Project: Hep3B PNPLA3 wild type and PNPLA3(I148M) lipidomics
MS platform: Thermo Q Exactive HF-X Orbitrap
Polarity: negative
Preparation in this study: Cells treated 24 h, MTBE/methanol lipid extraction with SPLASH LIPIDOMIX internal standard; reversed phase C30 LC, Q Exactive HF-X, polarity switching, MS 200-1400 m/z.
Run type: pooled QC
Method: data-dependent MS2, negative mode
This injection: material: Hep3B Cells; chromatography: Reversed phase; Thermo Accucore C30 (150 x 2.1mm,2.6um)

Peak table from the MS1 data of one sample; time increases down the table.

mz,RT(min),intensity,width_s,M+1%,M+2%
882.7040,16.86,9.9e4,5,61,21
214.5961,16.86,2.2e4,7,-,-
950.6914,16.86,1.9e4,3,70,-
640.5800,16.87,1.6e4,3,-,-
718.5970,16.88,7.3e4,4,57,-
777.6341,16.89,1.7e4,16,-,-
737.6036,16.89,1.4e4,2,-,-
620.5982,16.90,7.7e4,4,40,-
718.6359,16.90,5.8e4,5,51,-
520.9101,16.90,2.4e4,6,-,-
683.5942,16.90,8.3e4,5,40,15
780.5815,16.90,4.8e4,4,57,-
214.5924,16.90,3.1e4,2,-,-
482.4660,16.90,1.6e4,3,-,-
801.6212,16.91,2.7e4,4,-,-
332.9217,16.91,1.4e4,7,-,-
302.8319,16.91,1.7e4,4,-,-
786.6245,16.92,3.5e4,5,60,-
809.6385,16.92,1.5e4,5,-,-
1083.7630,16.93,4.1e4,10,-,-
1095.8523,16.94,1.7e4,15,-,-
720.5901,16.95,1.4e4,2,-,-
824.6185,16.96,1.6e4,5,-,-
1057.7475,16.97,2.2e4,10,76,-
894.6197,16.97,1.9e4,4,65,-
1195.8123,16.98,2.6e4,7,45,-
843.5924,16.98,2.2e4,23,-,-
829.6431,16.99,1.6e4,5,-,-
1194.8089,16.99,2.9e4,8,-,-
749.6108,16.99,1.6e4,5,-,-
706.6358,17.00,2.7e4,4,54,-
680.6199,17.01,3.7e4,4,58,-
748.6074,17.01,3.2e4,4,-,-
1084.7667,17.01,3.0e4,9,-,-
657.5792,17.01,2.8e4,4,-,-
774.6229,17.01,1.8e4,4,51,-
780.5816,17.03,1.8e4,5,57,-
214.5893,17.03,1.8e4,2,-,-
769.5707,17.05,1.4e4,12,60,-
249.9778,17.06,7.3e4,1,-,-
216.8791,17.06,2.8e4,138,-,-
207.9306,17.06,1.8e4,1,-,-
221.8784,17.07,2.2e4,4,-,-
874.6334,17.07,1.2e5,5,61,-
992.6632,17.07,2.7e4,4,-,-
847.6619,17.08,3.7e4,4,79,-
873.6786,17.09,2.6e4,4,67,-
876.6437,17.09,3.6e4,6,47,-
849.6610,17.09,1.7e4,3,-,-
313.0783,17.09,1.5e4,3,-,-
953.6938,17.10,1.4e4,9,-,-
810.6825,17.10,8.3e4,5,67,18
495.4781,17.10,3.7e4,73,-,-
220.8770,17.11,3.7e4,33,-,-
774.6015,17.11,1.5e4,4,-,-
206.9880,17.11,1.4e4,6,-,-
846.6802,17.11,6.9e4,5,-,-
1411.9038,17.11,4.8e4,4,77,32
609.5578,17.11,2.8e4,3,-,-
698.6307,17.12,2.6e4,4,-,-
743.5955,17.12,2.1e4,4,-,-
746.6130,17.12,8.2e4,77,-,-
766.6182,17.12,2.6e4,3,-,-
1265.9800,17.12,2.0e4,8,-,-
825.6859,17.12,1.7e4,11,-,-
771.6388,17.12,1.5e4,4,63,-
483.4416,17.12,1.4e4,2,-,-
214.5938,17.13,3.7e4,4,-,-
778.6113,17.13,2.3e4,3,56,-
228.9053,17.13,1.6e4,3,-,-
302.8284,17.13,1.5e4,5,-,-
709.6103,17.13,1.2e5,4,-,-
713.6206,17.13,1.8e4,8,-,-
920.6758,17.13,1.6e4,12,-,-
248.9525,17.13,1.5e4,8,-,-
555.4981,17.13,1.4e4,2,-,-
646.6139,17.13,1.2e5,4,44,-
806.5971,17.13,7.7e4,4,56,22
302.8319,17.13,2.7e4,4,-,-
740.5967,17.13,2.0e4,4,-,-
581.5280,17.13,1.8e4,2,-,-
496.4815,17.13,1.6e4,5,-,-
887.7131,17.14,4.4e4,14,30,-
214.1344,17.14,1.4e4,6,-,-
710.6140,17.14,6.4e4,5,26,-
685.5914,17.14,4.5e4,4,-,-
673.4809,17.14,1.4e4,8,-,-
847.6865,17.15,2.4e4,7,-,-
648.6223,17.15,1.5e4,3,-,-
214.5919,17.15,3.1e4,3,-,-
868.6057,17.16,1.7e4,3,-,-
219.1751,17.16,1.5e4,3,-,-
214.5882,17.16,1.7e4,2,-,-
1224.8189,17.18,1.6e4,3,84,-
1010.7516,17.20,2.3e4,6,54,-
1009.7476,17.21,3.5e4,8,-,-
696.6069,17.24,1.8e4,4,-,-
774.6229,17.24,6.4e4,4,-,-
707.6389,17.24,4.3e4,5,31,-
668.6201,17.25,4.1e4,4,45,-
